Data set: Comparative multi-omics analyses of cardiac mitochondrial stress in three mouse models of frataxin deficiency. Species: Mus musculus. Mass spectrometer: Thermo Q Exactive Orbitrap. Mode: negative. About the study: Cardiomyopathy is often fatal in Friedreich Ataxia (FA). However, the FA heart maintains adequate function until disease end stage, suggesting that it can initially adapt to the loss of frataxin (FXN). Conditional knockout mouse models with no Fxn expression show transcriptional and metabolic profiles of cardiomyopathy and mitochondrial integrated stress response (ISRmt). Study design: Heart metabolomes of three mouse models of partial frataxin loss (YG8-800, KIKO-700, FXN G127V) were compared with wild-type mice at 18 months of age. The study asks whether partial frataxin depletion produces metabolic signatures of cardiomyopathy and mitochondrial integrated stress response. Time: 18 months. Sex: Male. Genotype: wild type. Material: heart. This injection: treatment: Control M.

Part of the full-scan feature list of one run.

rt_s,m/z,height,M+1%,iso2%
366,401.051,3.0e4,-,-
366,112.988,2.6e4,-,-
366,385.074,2.5e4,-,-
366,177.048,2.1e4,-,-
366,383.023,1.9e4,-,-
366,281.248,1.7e4,-,-
366,108.997,1.7e4,-,-
366,505.036,1.6e4,-,-
366,360.998,1.4e4,-,-
366,280.036,1.3e4,-,-
366,232.046,1.3e4,-,-
367,180.033,9.1e4,-,-
367,200.056,4.0e4,-,-
367,147.066,3.0e4,-,-
367,487.131,2.7e4,-,-
367,328.039,2.5e4,-,-
367,121.031,2.4e4,-,-
367,407.055,2.2e4,-,-
367,483.054,1.8e4,-,-
367,128.040,1.7e4,-,-
367,119.039,1.6e4,-,-
367,141.092,1.5e4,-,-
367,186.040,1.4e4,-,-
369,299.161,5.2e4,-,-
369,244.059,2.2e4,-,-
369,456.072,1.9e4,-,-
369,424.102,1.6e4,-,-
369,193.050,1.6e4,-,-
370,228.051,3.9e4,-,-
371,341.084,2.7e4,-,-
371,302.045,2.3e4,-,-
371,417.322,1.5e4,-,-
373,265.114,2.1e4,-,-
373,258.984,2.1e4,-,-
373,145.025,1.7e4,-,-
373,175.025,1.6e4,-,-
373,215.994,1.5e4,-,-
374,213.124,1.3e5,11,-
374,263.117,5.8e4,-,-
374,273.145,3.4e4,-,-
375,195.087,2.8e4,-,-
375,177.023,1.9e4,-,-
375,125.044,1.4e4,-,-
376,245.077,4.7e4,-,-
376,168.066,3.4e4,-,-
376,199.097,1.5e4,-,-
378,281.054,2.8e4,-,-
378,305.099,2.1e4,-,-
378,432.180,2.0e4,-,-
378,379.100,1.8e4,-,-
379,213.005,2.7e4,-,-
379,308.073,2.3e4,-,-
379,118.059,1.7e4,-,-
379,110.044,1.4e4,-,-
379,146.013,1.4e4,-,-
380,131.054,1.5e4,-,-
381,128.040,1.6e4,-,-
381,417.322,1.5e4,-,-
381,112.055,1.4e4,-,-
381,350.978,1.4e4,-,-
383,220.009,1.3e5,-,-
383,154.993,1.8e4,-,-
383,144.981,1.8e4,-,-
383,241.035,1.5e4,-,-
383,126.970,1.5e4,-,-
384,293.052,9.6e4,-,-
384,299.037,8.6e4,-,-
384,171.008,6.8e4,-,-
384,293.020,6.1e4,-,-
384,136.028,5.2e4,-,-
384,274.993,3.6e4,-,-
384,277.043,3.1e4,-,-
384,220.119,3.0e4,-,-
384,173.005,2.5e4,-,-
384,157.013,2.0e4,-,-
384,194.049,1.8e4,-,-
384,124.015,1.7e4,-,-
384,109.009,1.7e4,-,-
384,141.067,1.6e4,-,-
384,435.031,1.4e4,-,-
385,192.990,1.3e5,-,-
385,148.906,7.0e4,-,-
385,178.880,4.6e4,-,-
385,194.987,4.1e4,-,-
385,375.054,3.0e4,-,-
385,138.039,1.7e4,-,-
385,159.041,1.4e4,-,-
386,146.908,1.5e5,-,-
386,375.023,6.7e4,-,-
386,157.901,4.5e4,-,-
386,135.895,4.0e4,-,-
386,321.019,3.3e4,-,-
386,149.945,2.6e4,-,-
386,397.005,2.2e4,-,-
386,180.879,2.1e4,-,-
386,177.048,2.0e4,-,-
386,162.982,1.7e4,-,-
386,187.015,1.5e4,-,-
386,210.044,1.4e4,-,-
388,359.046,4.3e4,-,-
388,183.006,3.2e4,-,-
388,190.072,2.6e4,-,-
388,119.039,1.8e4,-,-
388,132.900,1.8e4,-,-
388,236.992,1.8e4,-,-
388,232.999,1.7e4,-,-
388,142.998,1.7e4,-,-
389,98.967,9.2e4,-,-
390,381.027,2.2e4,-,-
392,447.034,2.0e4,-,-
392,177.048,2.0e4,-,-
392,128.040,1.7e4,-,-
393,100.961,4.8e4,-,-
393,374.992,4.6e4,-,-
393,109.000,3.5e4,-,-
393,110.001,3.4e4,-,-
393,463.012,2.2e4,-,-
393,94.925,1.4e4,-,-
393,141.011,1.3e4,-,-
394,136.891,1.0e5,-,-
394,283.028,1.0e5,19,15
394,204.066,5.4e4,-,-
394,149.988,5.3e4,-,-
394,283.082,3.0e4,-,-
394,166.054,2.3e4,-,-
394,338.998,2.0e4,-,-
394,92.928,1.9e4,-,-
394,152.012,1.8e4,-,-
394,174.829,1.7e4,-,-
394,199.097,1.7e4,-,-
394,117.929,1.5e4,-,-
396,170.833,7.2e4,-,-
396,381.009,6.0e4,-,-
396,168.836,5.0e4,-,-
396,181.009,4.9e4,-,-
396,365.031,4.5e4,-,-
396,132.982,4.3e4,-,-
396,256.996,3.3e4,-,-
396,441.017,2.9e4,-,-
396,137.010,2.8e4,-,-
396,456.995,2.7e4,-,-
396,258.984,2.0e4,-,-
396,132.868,2.0e4,-,-
396,109.034,1.7e4,-,-
396,523.020,1.6e4,-,-
397,172.830,3.7e4,-,-
397,246.981,2.6e4,-,-
397,226.083,1.8e4,-,-
397,185.045,1.6e4,-,-
397,112.055,1.4e4,-,-
398,177.048,2.0e4,-,-
398,237.098,1.8e4,-,-
398,193.062,1.5e4,-,-
399,359.014,5.2e4,-,-
399,162.023,4.2e4,-,-
399,164.994,2.7e4,-,-
399,356.964,1.7e4,-,-
399,201.077,1.4e4,-,-
401,125.900,2.8e4,-,-
402,272.125,2.0e4,-,-
402,301.980,1.8e4,-,-
402,252.109,1.6e4,-,-
403,239.077,7.8e4,-,-
403,164.063,3.0e4,-,-
403,228.064,2.6e4,-,-
403,320.171,2.4e4,-,-
403,204.000,1.6e4,-,-
404,388.086,3.0e4,-,-
404,222.030,2.9e4,-,-
404,121.031,2.6e4,-,-
404,486.066,1.8e4,-,-
404,125.061,1.4e4,-,-
406,164.077,4.1e4,-,-
406,149.010,3.4e4,-,-
406,125.900,2.4e4,-,-
406,197.045,2.0e4,-,-
406,181.050,1.6e4,-,-
406,167.021,1.5e4,-,-
407,404.063,4.8e4,-,-
407,154.025,4.6e4,-,-
407,199.134,1.9e4,-,-
407,219.014,1.9e4,-,-
407,328.078,1.7e4,-,-
407,174.019,1.6e4,-,-
407,269.026,1.6e4,-,-
407,128.031,1.5e4,-,-
407,298.016,1.4e4,-,-
408,246.074,1.4e5,-,-
408,147.045,1.3e5,-,-
408,322.060,1.0e5,-,-
408,254.015,8.5e4,-,-
408,306.083,6.5e4,-,-
408,280.050,1.9e4,-,-
408,198.077,1.6e4,-,-
408,76.012,1.6e4,-,-
408,160.025,1.4e4,-,-
408,470.089,1.4e4,-,-
410,228.993,5.8e4,-,-
410,142.997,2.6e4,-,-
410,119.039,1.9e4,-,-
410,165.069,1.9e4,-,-
410,232.046,1.5e4,-,-
411,249.049,6.8e4,-,-
411,164.066,4.4e4,-,-
411,242.007,3.0e4,-,-
411,202.029,2.1e4,-,-
411,351.132,1.8e4,-,-
411,100.012,1.5e4,-,-
412,201.088,6.7e4,-,-
412,103.004,4.8e4,-,-
412,166.075,2.2e4,-,-
412,128.030,1.8e4,-,-
412,183.077,1.6e4,-,-
415,186.077,4.1e4,-,-
415,358.150,3.4e4,-,-
415,187.061,1.6e4,-,-
415,108.997,1.5e4,-,-
416,163.018,3.8e4,-,-
416,130.080,2.8e4,-,-
416,260.059,2.3e4,-,-
416,110.044,1.4e4,-,-
416,97.041,1.4e4,-,-
417,338.088,9.8e4,-,-
417,138.031,5.1e4,-,-
417,420.118,4.0e4,-,-
417,145.062,2.8e4,-,-
417,547.248,2.5e4,-,-
417,360.097,2.0e4,-,-
417,257.089,1.9e4,-,-
417,141.011,1.8e4,-,-
417,752.341,1.8e4,-,-
418,404.141,2.8e4,-,-
418,185.045,1.9e4,-,-
418,88.012,1.8e4,-,-
418,293.176,1.6e4,-,-
418,125.044,1.5e4,-,-
418,119.031,1.5e4,-,-
418,175.061,1.5e4,-,-
418,148.023,1.5e4,-,-
420,169.098,1.4e5,9,-
420,213.124,1.2e5,-,-
420,344.132,7.2e4,-,-
420,237.124,5.6e4,-,-
420,465.245,4.6e4,-,-
420,188.093,3.7e4,-,-
420,670.339,3.6e4,42,-
420,130.094,3.1e4,-,-
420,125.900,3.0e4,-,-
420,144.103,2.9e4,-,-
420,136.015,2.2e4,-,-
420,220.119,2.2e4,-,-
420,248.114,2.1e4,-,-
420,644.315,2.0e4,-,-
420,178.064,1.9e4,-,-
420,238.085,1.7e4,-,-
420,144.992,1.7e4,-,-
420,389.290,1.6e4,-,-
420,199.134,1.6e4,-,-
420,186.040,1.5e4,-,-
420,549.227,1.5e4,-,-
421,325.107,8.4e4,-,-
421,137.986,7.0e4,-,-
421,304.103,6.8e4,-,-
421,668.360,6.0e4,-,-
421,306.029,2.7e4,-,-
421,177.048,2.2e4,-,-
421,128.040,1.9e4,-,-
421,871.475,1.8e4,-,-
421,140.072,1.7e4,-,-
422,134.074,3.4e4,-,-
422,273.182,2.3e4,-,-
422,333.203,2.2e4,-,-
422,83.014,1.7e4,-,-
422,199.049,1.5e4,-,-
422,118.030,1.4e4,-,-
423,212.090,9.3e4,-,-
423,110.976,5.9e4,-,-
423,160.061,4.9e4,-,-
423,215.103,4.8e4,-,-
423,203.112,4.3e4,-,-
423,208.028,2.9e4,-,-
423,195.033,2.8e4,-,-
423,114.030,2.3e4,-,-
423,116.043,2.0e4,-,-
423,94.980,2.0e4,-,-
423,284.111,2.0e4,-,-
425,288.076,5.7e4,-,-
425,151.007,5.4e4,-,-
425,272.099,3.5e4,-,-
425,154.037,2.6e4,-,-
425,358.114,1.9e4,-,-
425,134.008,1.8e4,-,-
425,228.009,1.7e4,-,-
425,175.025,1.7e4,-,-
425,130.095,1.3e4,-,-
426,239.140,2.8e4,-,-
426,109.001,2.5e4,-,-
426,166.025,2.3e4,-,-
426,269.248,1.3e4,-,-
427,125.900,3.0e4,-,-
427,462.191,2.3e4,-,-
427,194.988,1.4e4,-,-
427,244.985,1.3e4,-,-
428,470.189,7.2e4,-,-
428,269.054,2.3e4,-,-
428,143.054,1.9e4,-,-
428,111.028,1.8e4,-,-
429,392.120,1.1e5,-,-
429,128.072,6.1e4,-,-
429,552.192,2.7e4,-,-
429,269.212,1.7e4,-,-
431,190.051,2.8e4,-,-
431,207.077,2.0e4,-,-
431,178.978,1.7e4,-,-
432,219.007,2.8e4,-,-
432,162.077,2.7e4,-,-
432,213.067,1.6e4,-,-
432,466.155,1.6e4,-,-
433,146.082,7.7e4,-,-
433,384.152,5.8e4,-,-
433,219.101,3.9e4,-,-
433,508.165,3.9e4,-,-
433,276.062,3.8e4,-,-
433,300.094,2.5e4,-,-
433,144.981,1.9e4,-,-
433,209.056,1.7e4,-,-
433,205.025,1.7e4,-,-
434,300.106,1.4e5,16,-
434,303.050,1.2e5,-,-
434,486.184,1.1e5,20,-
434,535.154,9.1e4,22,-
434,268.070,6.4e4,-,-
434,330.069,5.6e4,-,-
434,303.081,5.4e4,-,-
434,459.196,4.1e4,-,-
434,409.085,3.4e4,-,-
434,316.071,2.2e4,-,-
434,152.071,2.1e4,-,-
434,108.996,1.8e4,-,-
434,119.039,1.7e4,-,-
434,365.050,1.7e4,-,-
434,174.056,1.5e4,-,-
434,191.010,1.4e4,-,-
436,376.092,4.3e4,-,-
436,305.047,4.2e4,-,-
436,352.050,3.3e4,-,-
436,393.123,2.5e4,-,-
436,176.056,1.7e4,-,-
436,183.066,1.5e4,-,-
437,332.096,2.4e4,-,-
437,202.029,2.2e4,-,-
437,382.109,1.8e4,-,-
438,410.130,9.4e4,18,-
438,425.062,7.7e4,-,-
438,557.135,4.6e4,-,-
438,325.032,3.5e4,-,-
438,409.146,2.4e4,-,-
438,179.014,2.3e4,-,-
438,132.038,2.1e4,-,-
438,102.028,2.1e4,-,-
438,318.028,1.9e4,-,-
439,324.046,4.0e4,-,-
439,125.900,3.1e4,-,-
439,109.008,2.9e4,-,-
439,281.248,1.6e4,-,-
441,351.035,7.7e4,-,-
441,246.134,4.0e4,-,-
441,514.215,3.9e4,-,-
441,431.079,3.3e4,-,-
441,507.065,2.7e4,-,-
441,373.016,2.6e4,-,-
441,353.031,2.6e4,-,-
441,317.039,1.8e4,-,-
441,217.014,1.8e4,-,-
441,131.084,1.6e4,-,-
442,150.001,6.2e4,-,-
442,202.145,3.5e4,-,-
442,177.048,2.3e4,-,-
442,219.014,1.5e4,-,-
443,204.030,2.0e4,-,-
443,132.091,1.7e4,-,-
443,145.062,1.7e4,-,-
443,152.012,1.6e4,-,-
444,288.076,2.9e4,-,-
444,272.099,2.6e4,-,-
444,388.159,2.4e4,-,-
444,128.040,1.5e4,-,-
446,192.891,4.1e4,-,-
446,130.083,2.5e4,-,-
446,193.061,1.4e4,-,-
446,200.056,1.4e4,-,-
446,205.072,1.4e4,-,-
447,169.929,1.4e5,-,-
447,240.943,2.8e4,-,-
447,147.066,2.5e4,-,-
447,169.050,2.4e4,-,-
447,283.981,2.2e4,-,-
447,114.030,2.2e4,-,-
447,289.992,1.6e4,-,-
447,206.046,1.4e4,-,-
